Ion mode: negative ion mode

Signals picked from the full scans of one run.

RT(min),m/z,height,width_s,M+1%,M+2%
0.73,1119.736,6.2e1,3,-,-
0.73,778.812,6.0e1,3,-,-
0.73,1221.758,5.9e1,2,-,-
0.73,427.919,5.8e1,3,-,-
0.73,1118.750,5.8e1,3,-,-
0.73,847.852,5.8e1,4,-,-
0.73,1072.818,5.7e1,3,-,-
0.73,1233.720,5.5e1,3,-,-
0.73,993.788,5.3e1,3,-,-
0.73,1564.674,3.9e1,3,-,-
0.73,521.886,3.9e1,2,-,-
0.73,664.820,3.1e1,3,-,-
0.73,849.819,3.1e1,3,-,-
0.74,276.955,8.2e1,5,-,-
0.74,1332.739,6.2e1,3,86,-
0.74,1086.793,6.1e1,3,-,-
0.74,1349.715,6.1e1,3,-,-
0.74,1235.733,5.6e1,3,-,-
0.74,1318.753,5.3e1,3,-,-
0.74,879.805,4.6e1,3,-,-
0.74,1189.780,3.5e1,3,-,-
0.74,1478.667,3.4e1,3,-,-
0.74,1594.646,2.6e1,3,-,-
0.74,228.968,8.0e1,4,-,-
0.74,848.832,5.5e1,3,-,-
0.74,1434.718,3.2e1,5,-,-
0.74,663.826,3.0e1,3,-,-
0.75,429.908,4.2e1,4,-,-
0.76,116.986,9.0e1,6,-,-
0.76,146.959,6.5e1,5,-,-
0.80,1048.467,7.8e1,3,-,-
0.85,713.612,6.4e1,3,-,-
0.85,952.662,6.4e1,3,-,-
0.85,163.941,6.0e1,4,-,-
0.85,815.550,5.6e1,2,-,-
0.85,979.516,6.8e1,2,-,-
0.85,449.820,6.5e1,2,-,-
0.85,265.889,5.8e1,2,-,-
0.85,124.982,3.2e1,4,-,-
0.85,648.839,2.7e1,2,-,-
0.86,601.723,9.2e1,3,-,-
0.86,500.769,8.5e1,4,-,-
0.86,805.764,7.5e1,2,-,-
0.86,702.670,5.4e1,2,-,-
0.86,439.768,5.4e1,3,-,-
0.87,336.818,9.4e1,4,-,-
0.88,573.699,6.9e1,4,-,-
0.88,102.056,5.0e1,4,-,-
0.88,722.881,3.8e1,3,-,-
0.88,622.788,3.5e1,3,-,-
0.89,107.993,4.7e1,5,-,-
0.90,135.028,8.6e1,2,-,-
0.90,299.030,6.2e1,2,-,-
0.90,359.975,5.0e1,4,-,-
0.90,604.014,3.3e1,2,-,-
0.92,333.061,9.3e1,9,-,-
0.93,137.917,7.8e1,3,-,-
0.93,126.905,5.9e1,6,-,-
0.93,948.125,5.8e1,2,-,-
0.93,535.036,4.6e1,5,-,-
0.94,1294.159,9.0e1,3,-,-
0.94,1639.325,7.4e1,2,-,-
0.94,918.133,6.7e1,3,-,-
0.94,129.020,6.2e1,3,-,-
0.94,126.908,4.3e1,8,-,-
0.94,281.086,3.7e1,3,-,-
0.95,945.124,8.5e1,4,-,-
0.95,280.034,7.9e1,4,-,-
0.95,503.155,7.8e1,4,-,-
0.95,743.120,6.0e1,2,-,-
0.95,511.971,5.2e1,3,-,-
0.95,117.018,5.0e1,4,-,-
0.95,304.056,4.8e1,4,-,-
0.95,1100.162,4.0e1,3,-,-
0.96,747.067,7.8e1,4,-,-
0.96,128.033,6.9e1,8,-,-
0.96,952.039,6.4e1,2,-,-
0.96,254.078,9.1e1,4,-,-
0.96,308.074,8.6e1,4,-,-
0.97,203.022,6.1e1,4,-,-
0.97,143.045,5.7e1,4,-,-
0.97,135.027,2.9e1,3,-,-
0.98,165.907,4.3e1,4,-,-
0.98,195.904,4.2e1,4,-,-
0.98,359.995,3.9e1,6,-,-
0.98,545.934,3.6e1,2,-,-
0.98,779.880,2.7e1,3,-,-
0.98,107.997,2.2e1,3,-,-
0.98,149.913,1.9e1,3,-,-
0.99,678.933,6.4e1,3,-,-
1.00,318.737,5.1e1,3,-,-
1.01,612.950,9.2e1,8,-,-
1.01,615.889,4.3e1,4,-,-
1.01,360.717,3.4e1,6,-,-
1.01,713.900,6.3e1,4,-,-
1.01,368.813,4.9e1,6,-,-
1.01,549.044,2.6e1,4,-,-
1.01,189.006,2.4e1,5,-,-
1.01,740.932,2.0e1,4,-,-
1.02,606.066,6.9e1,10,-,-
1.02,738.913,5.2e1,9,-,-
1.02,748.876,4.9e1,7,-,-
1.03,945.113,4.6e1,4,-,-
1.03,477.032,4.5e1,5,-,-
1.03,394.942,3.0e1,5,-,-
1.03,712.915,2.5e1,4,-,-
1.03,224.803,2.4e1,5,-,-
1.03,550.968,1.9e1,6,-,-
1.03,784.954,1.6e1,5,-,-
1.04,700.971,5.3e1,6,-,-
1.04,308.077,3.4e1,4,-,-
1.04,504.747,2.4e1,4,-,-
1.04,160.843,2.1e1,8,-,-
1.04,226.808,1.8e1,4,-,-
1.05,333.055,3.8e1,5,-,-
1.05,197.807,2.9e1,6,-,-
1.05,406.763,2.4e1,4,-,-
1.05,589.951,2.1e1,4,-,-
1.05,604.996,1.8e1,4,-,-
1.05,650.904,1.7e1,5,-,-
1.06,209.065,6.4e1,7,-,-
1.06,540.047,3.8e1,3,-,-
1.07,993.033,1.6e1,4,-,-
1.07,535.034,5.8e1,11,-,-
1.07,173.007,2.4e1,9,-,-
1.07,286.799,2.2e1,4,-,-
1.07,116.926,2.1e1,6,-,-
1.07,513.113,1.9e1,5,-,-
1.07,221.032,1.1e1,4,-,-
1.08,179.056,5.5e1,4,-,-
1.08,442.003,4.3e1,4,-,-
1.08,142.997,3.9e1,22,-,-
1.08,103.921,1.3e1,6,-,-
1.09,429.993,2.2e1,6,-,-
1.09,643.174,1.8e1,4,-,-
1.10,129.021,1.8e1,8,-,-
1.10,422.013,1.5e1,6,-,-
1.10,874.877,1.4e1,4,-,-
1.11,323.030,3.6e1,14,-,-
1.11,703.952,2.8e1,5,-,-
1.12,604.030,3.0e1,4,-,-
1.12,700.986,2.4e1,3,-,-
1.12,358.984,2.8e1,6,-,-
1.12,145.060,1.7e1,23,-,-
1.12,338.065,1.6e1,3,-,-
1.15,606.077,4.0e1,6,-,-
1.16,112.987,2.1e1,9,-,-
1.16,247.840,1.5e1,5,-,-
1.17,272.094,2.3e1,6,-,-
1.17,145.015,1.3e1,5,-,-
1.17,371.929,1.2e1,6,-,-
1.18,129.018,1.6e1,7,-,-
1.18,359.995,3.3e1,6,-,-
1.18,137.007,2.8e1,14,-,-
1.19,617.962,2.4e1,5,-,-
1.19,450.059,1.7e1,6,-,-
1.19,111.008,1.5e1,7,-,-
1.20,643.152,1.3e1,6,-,-
1.21,535.027,2.7e1,4,-,-
1.21,116.928,2.6e1,16,-,-
1.24,175.023,5.6e1,4,-,-
1.25,295.884,1.2e1,8,-,-
1.25,134.865,1.1e1,5,-,-
1.27,654.038,1.1e1,4,-,-
1.28,129.021,1.2e1,4,-,-
1.29,152.895,1.8e1,5,-,-
1.29,644.171,2.4e1,6,-,-
1.29,162.940,2.2e1,6,-,-
1.31,617.950,2.2e1,7,-,-
1.32,473.146,2.8e1,3,-,-
1.33,535.041,1.7e1,6,-,-
1.33,342.110,1.6e1,7,-,-
1.34,643.166,9.1e1,7,-,-
1.34,297.120,5.6e1,2,-,-
1.34,163.061,4.2e1,3,-,-
1.34,782.232,3.1e1,3,-,-
1.35,390.053,3.0e1,3,-,-
1.35,315.948,1.1e1,3,-,-
1.37,611.147,3.6e1,3,-,-
1.40,142.995,1.5e1,5,-,-
1.41,456.957,2.1e1,6,-,-
1.42,112.984,1.2e1,4,-,-
1.42,450.057,1.2e1,4,-,-
1.43,354.069,2.1e1,4,-,-
1.43,826.971,1.6e1,5,-,-
1.43,535.024,1.5e1,5,-,-
1.43,143.004,1.5e1,5,-,-
1.44,361.994,3.3e1,4,-,-
1.44,354.998,2.5e1,4,-,-
1.44,603.004,2.0e1,4,-,-
1.45,804.996,1.9e1,7,-,-
1.45,197.055,1.5e1,4,-,-
1.45,571.964,1.3e1,3,-,-
1.45,442.001,4.2e1,8,-,-
1.45,360.992,4.0e1,7,-,-
1.45,839.949,2.2e1,5,-,-
1.45,495.917,1.5e1,5,-,-
1.46,314.998,3.0e1,3,-,-
1.46,675.065,2.3e1,7,-,-
1.46,742.979,2.1e1,5,-,-
